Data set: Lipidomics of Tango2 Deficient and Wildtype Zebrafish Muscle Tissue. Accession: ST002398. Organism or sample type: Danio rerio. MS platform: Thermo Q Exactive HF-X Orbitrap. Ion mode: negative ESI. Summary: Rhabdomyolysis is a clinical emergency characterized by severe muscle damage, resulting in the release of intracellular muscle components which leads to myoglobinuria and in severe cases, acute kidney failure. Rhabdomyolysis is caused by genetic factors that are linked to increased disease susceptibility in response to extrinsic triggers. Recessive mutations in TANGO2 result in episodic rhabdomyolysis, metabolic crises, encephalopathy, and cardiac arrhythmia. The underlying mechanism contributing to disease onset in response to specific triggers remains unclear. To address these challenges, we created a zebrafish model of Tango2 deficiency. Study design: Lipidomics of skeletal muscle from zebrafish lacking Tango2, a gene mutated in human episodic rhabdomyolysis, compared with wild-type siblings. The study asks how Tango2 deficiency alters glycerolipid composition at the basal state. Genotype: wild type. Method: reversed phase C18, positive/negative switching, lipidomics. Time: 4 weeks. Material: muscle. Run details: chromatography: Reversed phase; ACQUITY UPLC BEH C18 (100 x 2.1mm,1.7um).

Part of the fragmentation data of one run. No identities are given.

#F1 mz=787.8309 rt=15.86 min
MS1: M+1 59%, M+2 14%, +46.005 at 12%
s [>50%]: 787.8262. m [10-50%]: 702.5815,283.2645,234.0107,222.7457,176.8145,152.9943,78.9577,60.9465.

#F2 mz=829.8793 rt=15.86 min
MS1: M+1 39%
s [>50%]: 829.8851,218.1349. m [10-50%]: 275.7669,218.1605,120.0960.

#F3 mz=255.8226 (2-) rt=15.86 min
s [>50%]: 219.8454.

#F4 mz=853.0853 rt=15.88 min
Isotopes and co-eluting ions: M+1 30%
s [>50%]: 853.0892. m [10-50%]: 702.3397,651.5724,90.8764,60.9436.

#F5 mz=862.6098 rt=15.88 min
s [>50%]: 702.3610,213.0146,60.9437. m [10-50%]: 307.2960,174.9543,98.0878.

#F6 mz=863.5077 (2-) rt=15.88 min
s [>50%]: 702.0653,213.0145,60.9457. m [10-50%]: 812.2817,217.4993,174.0941,141.4433,68.0434.

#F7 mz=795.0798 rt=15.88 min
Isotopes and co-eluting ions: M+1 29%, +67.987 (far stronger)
s [>50%]: 795.0814,60.9456. m [10-50%]: 701.9197,690.4902,213.0147,56.9410.

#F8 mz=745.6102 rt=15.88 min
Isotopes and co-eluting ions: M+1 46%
s [>50%]: 701.9064,470.9155,282.2518,281.2502,255.2306,178.8110,77.9801,60.9434,57.0317,55.9156.

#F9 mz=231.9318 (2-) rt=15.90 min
s [>50%]: 187.9415,175.9414,116.9277,115.9198,99.9249. m [10-50%]: 218.9235,186.9338,157.9309,147.9461,144.9228,143.9514,142.9434,129.9356,127.8689,100.9327,84.9377. w [<10%]: 113.9406,60.9449.

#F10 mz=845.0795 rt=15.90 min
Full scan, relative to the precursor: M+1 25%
s [>50%]: 845.0726. m [10-50%]: 658.7354,656.0052,448.8400,345.9462,209.8510,108.8588.

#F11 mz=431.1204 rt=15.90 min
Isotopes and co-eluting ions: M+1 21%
s [>50%]: 231.0751,199.0374. m [10-50%]: 431.1222,411.0018,390.9933,370.9967,173.0582. w [<10%]: 231.0092,217.0525,171.0565,143.8357,125.0967,89.0662,60.9471,60.9438,57.0087.

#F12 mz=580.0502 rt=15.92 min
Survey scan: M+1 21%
s [>50%]: 580.0502. w [<10%]: 560.0445,559.0364,542.7106,511.0490,491.0436,408.3328,370.4330,367.0362,301.7038,215.7687.

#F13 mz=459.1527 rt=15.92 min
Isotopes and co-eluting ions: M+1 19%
s [>50%]: 245.0908. m [10-50%]: 459.1515,219.0954.

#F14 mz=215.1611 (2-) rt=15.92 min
s [>50%]: 194.9878,182.8593,125.8725. m [10-50%]: 219.0980,197.1180,166.9923,157.8630,153.1284,128.9950. w [<10%]: 195.0065,171.1018,129.7581,126.8801,116.9950,99.6787,64.8248,60.5910,57.9850.

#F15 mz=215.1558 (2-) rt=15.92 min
s [>50%]: 194.9875,182.8595,125.8725. m [10-50%]: 195.0060,166.9920,157.8627,153.1276,128.9953,116.9955,60.9461. w [<10%]: 197.1185,159.0426,141.5805,126.8806,122.8931,118.8143,104.0849,61.9873.

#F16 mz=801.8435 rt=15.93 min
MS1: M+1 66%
s [>50%]: 801.8472. m [10-50%]: 702.1001,505.5951,300.1408,135.9602,71.0330,67.0681,60.9430,60.9400.

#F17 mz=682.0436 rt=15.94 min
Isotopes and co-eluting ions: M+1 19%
s [>50%]: 453.0336. m [10-50%]: 682.0429,219.0951,213.0142,143.0111. w [<10%]: 650.0521.

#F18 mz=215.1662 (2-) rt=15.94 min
s [>50%]: 194.9871,182.8594,125.8725. m [10-50%]: 218.9753,218.9498,195.0067,166.9926,159.0420,157.8626,128.9949. w [<10%]: 237.9417,215.1662,197.1168,171.1016,167.0079,153.1283,126.8804,60.5963.

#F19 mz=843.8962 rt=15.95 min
s [>50%]: 702.2339,60.9414. m [10-50%]: 547.0667,151.0951,139.8277.

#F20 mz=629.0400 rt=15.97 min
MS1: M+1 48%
s [>50%]: 629.0394. w [<10%]: 609.0375,481.0037,352.8664,98.0471.

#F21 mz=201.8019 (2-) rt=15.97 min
s [>50%]: 201.8019,164.8356. m [10-50%]: 166.8327,159.8933.

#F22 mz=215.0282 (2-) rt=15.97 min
s [>50%]: 194.9874,182.8589,125.8724. m [10-50%]: 195.0066,166.9916,159.0422,157.8627,128.9955,116.9951,60.9523. w [<10%]: 197.1175,153.1277,126.8806,93.5388,87.5684,74.0119,69.9883,54.2722.

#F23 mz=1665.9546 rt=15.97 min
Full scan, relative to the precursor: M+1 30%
s [>50%]: 217.5034. m [10-50%]: 839.8967,290.8003,217.4776,171.8086,149.7408,144.4918,141.4792,129.8926.

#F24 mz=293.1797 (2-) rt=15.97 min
s [>50%]: 293.1798,96.9591. w [<10%]: 272.9973,252.9878,244.9847,217.4916,217.4660.

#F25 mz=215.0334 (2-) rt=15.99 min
s [>50%]: 194.9877,182.8591,125.8724. m [10-50%]: 197.1183,195.0062,166.9928,159.0416,157.8624,128.9952,60.8108. w [<10%]: 205.7005,171.1031,153.1275,147.9695,144.2621,116.9947,79.4164,66.1855.

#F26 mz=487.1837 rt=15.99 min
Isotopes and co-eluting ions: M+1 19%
s [>50%]: 487.1836,259.1069,73.0397. w [<10%]: 466.9959,345.3223,310.0295,208.8490,173.0582,160.8419,85.0400.

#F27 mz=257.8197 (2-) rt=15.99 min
s [>50%]: 221.8424. m [10-50%]: 219.8455. w [<10%]: 215.2583.

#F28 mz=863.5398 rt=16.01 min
s [>50%]: 215.9307. m [10-50%]: 213.0134,122.9611. w [<10%]: 152.9980.

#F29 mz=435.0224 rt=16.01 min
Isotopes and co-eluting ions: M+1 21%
s [>50%]: 435.0235. w [<10%]: 415.0202,395.0034,374.9871,347.0088,328.9858,327.0055,215.9437,215.9093,194.0855,60.9456.

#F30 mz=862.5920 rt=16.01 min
s [>50%]: 219.0098,218.9836,213.0150. m [10-50%]: 231.2560,109.9259,109.0950.

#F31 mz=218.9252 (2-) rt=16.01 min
s [>50%]: 199.0007,198.9808,174.9892,160.8416. m [10-50%]: 201.8349,199.0174,190.9923,178.9928,175.0368,170.9871,162.4195,158.8921,154.9920,132.9900,130.9917,123.4549,60.9531,60.9499.

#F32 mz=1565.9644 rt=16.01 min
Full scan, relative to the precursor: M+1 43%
s [>50%]: 710.6335. m [10-50%]: 1405.9862,910.0204,848.1015,710.7655,703.9482,385.7706,318.0729,124.5873.

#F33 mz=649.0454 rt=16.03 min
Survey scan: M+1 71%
s [>50%]: 649.0463. m [10-50%]: 435.0226. w [<10%]: 629.0393,599.0486,580.0530,564.7617,500.9977,456.7329,434.0284,387.0242,367.0209,347.0140,259.0317,213.0139,130.9126,60.9464.

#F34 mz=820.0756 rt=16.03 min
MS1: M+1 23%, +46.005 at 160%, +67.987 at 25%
s [>50%]: 820.0809. m [10-50%]: 702.3395,328.1720,60.9460.

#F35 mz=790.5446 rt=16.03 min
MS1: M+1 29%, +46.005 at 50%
s [>50%]: 327.2337,301.7078,283.2664,60.9473. m [10-50%]: 703.0664,592.7235,553.1903,377.9691,353.8842,299.0273,94.9644.

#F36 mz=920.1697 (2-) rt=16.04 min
s [>50%]: 709.2383,301.6564. m [10-50%]: 87.7527,77.7339.

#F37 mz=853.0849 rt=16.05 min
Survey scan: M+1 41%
s [>50%]: 853.0897,218.1522. m [10-50%]: 551.3666,312.9541,223.7431,213.0151,143.0500,118.0413.

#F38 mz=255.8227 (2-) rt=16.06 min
s [>50%]: 219.8455.

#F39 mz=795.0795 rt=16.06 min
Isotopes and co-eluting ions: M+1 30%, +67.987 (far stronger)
s [>50%]: 795.0757. m [10-50%]: 701.9547,622.4053,60.9472,60.9439.

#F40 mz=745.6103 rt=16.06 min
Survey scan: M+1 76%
s [>50%]: 281.2474,280.9920,179.1427.

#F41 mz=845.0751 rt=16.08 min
s [>50%]: 845.0747,701.5493,60.9425. m [10-50%]: 139.1707,85.0693,60.9456.

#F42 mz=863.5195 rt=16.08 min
s [>50%]: 662.8454,534.7256,520.1208,301.7065,254.0182,213.0146,207.1997,153.9308,73.8852,62.0366.

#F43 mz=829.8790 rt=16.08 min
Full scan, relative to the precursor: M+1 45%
s [>50%]: 829.8720,60.9421. m [10-50%]: 702.5916,547.1121,356.3437.

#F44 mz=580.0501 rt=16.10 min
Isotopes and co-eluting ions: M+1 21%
s [>50%]: 580.0502. w [<10%]: 560.0449,559.0353,491.0446,471.0274,419.3244,367.0350,347.0280,307.0799,296.2706,260.8929,215.7644,137.0720,89.0891.

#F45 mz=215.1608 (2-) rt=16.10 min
s [>50%]: 182.8593,125.8725. m [10-50%]: 219.0853,194.9875,166.9921,159.0420,157.8628,128.9943. w [<10%]: 197.1184,195.0053,178.2451,171.1019,153.1268,126.8803,83.8251,77.1094,60.9453,60.9423.

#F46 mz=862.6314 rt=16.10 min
s [>50%]: 219.0032. m [10-50%]: 572.5413,449.4045,345.7744,301.6989,218.9772,213.0162,131.1582.

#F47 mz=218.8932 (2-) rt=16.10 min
s [>50%]: 199.0002,174.9899,160.8416. m [10-50%]: 211.8520,201.8355,198.9824,190.9912,178.9923,175.0374,172.8832,171.0033,170.9870,157.8848,154.9918,135.0246,132.9900,61.9874,60.5921.

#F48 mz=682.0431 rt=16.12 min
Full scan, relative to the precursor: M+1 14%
s [>50%]: 682.0427,453.0334. m [10-50%]: 650.0557,219.0960,213.0148,143.0103. w [<10%]: 481.4150,383.8234,383.0284,229.0098.

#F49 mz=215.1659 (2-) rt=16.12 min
s [>50%]: 194.9874,182.8589,125.8725. m [10-50%]: 218.9742,195.0075,166.9927,157.8625,128.9955. w [<10%]: 170.9447,170.8711,167.0066,159.0425,127.8693,126.8809,116.9947,88.9270,60.5949,52.5442.

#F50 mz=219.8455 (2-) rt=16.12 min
s [>50%]: 219.8454. w [<10%]: 202.8872,201.8802,201.8346,184.8766,166.8655,160.8417,159.8927,129.8660,60.9456.

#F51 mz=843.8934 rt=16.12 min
s [>50%]: 843.8813,218.9238. m [10-50%]: 348.1558,272.0746,218.8979,108.8869.

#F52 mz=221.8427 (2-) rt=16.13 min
s [>50%]: 221.8424. m [10-50%]: 162.8385. w [<10%]: 219.8455,218.9040,204.8832,203.8319,201.8801,186.8723,176.9051,176.8366,154.9914,147.9022,134.8939,121.0285,118.8989,115.9197,99.9248,60.5956.

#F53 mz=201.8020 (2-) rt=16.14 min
s [>50%]: 201.8019,164.8357. m [10-50%]: 166.8327. w [<10%]: 159.8932.

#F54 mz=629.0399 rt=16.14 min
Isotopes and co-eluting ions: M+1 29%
s [>50%]: 629.0393. w [<10%]: 541.0254,481.0072,458.9964,366.7650,347.0129,301.7047,262.8523,127.1538,84.0830,60.9470,60.9440.

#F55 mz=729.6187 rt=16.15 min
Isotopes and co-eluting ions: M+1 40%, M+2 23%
s [>50%]: 215.9619. m [10-50%]: 119.7977,60.7644,60.7613,59.3519. w [<10%]: 121.2873,84.1459,59.4590,57.5170.

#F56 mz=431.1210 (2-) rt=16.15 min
s [>50%]: 231.0752,199.0374. m [10-50%]: 431.1219,411.0043,390.9931,173.0578,60.9455. w [<10%]: 370.9912,320.4183,301.6583,256.1301,237.4780,231.0082,150.7331,143.0499,96.7655,63.9002,57.0084.

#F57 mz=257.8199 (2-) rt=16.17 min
s [>50%]: 221.8424. m [10-50%]: 219.8454.

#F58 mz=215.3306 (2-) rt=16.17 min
s [>50%]: 125.8724. m [10-50%]: 219.0856,194.9875,182.8595,166.9925,157.8623,128.9951. w [<10%]: 197.1183,195.0059,164.9951,159.0415,153.1283,126.8803,116.9949,99.9246,61.6498,60.5903.

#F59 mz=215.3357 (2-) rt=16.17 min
s [>50%]: 125.8725. m [10-50%]: 194.9875,182.8591,166.9925,157.8624. w [<10%]: 197.1180,195.0063,164.9960,159.0426,153.1274,128.9953,127.8698,126.8807,116.9951,101.9490,93.3706,60.8122,60.8092.

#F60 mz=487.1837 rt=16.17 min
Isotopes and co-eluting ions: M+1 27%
s [>50%]: 487.1839,259.1070,73.0398. w [<10%]: 483.7939,446.9903,426.9872,301.7036,259.0781,173.0584,85.0399.
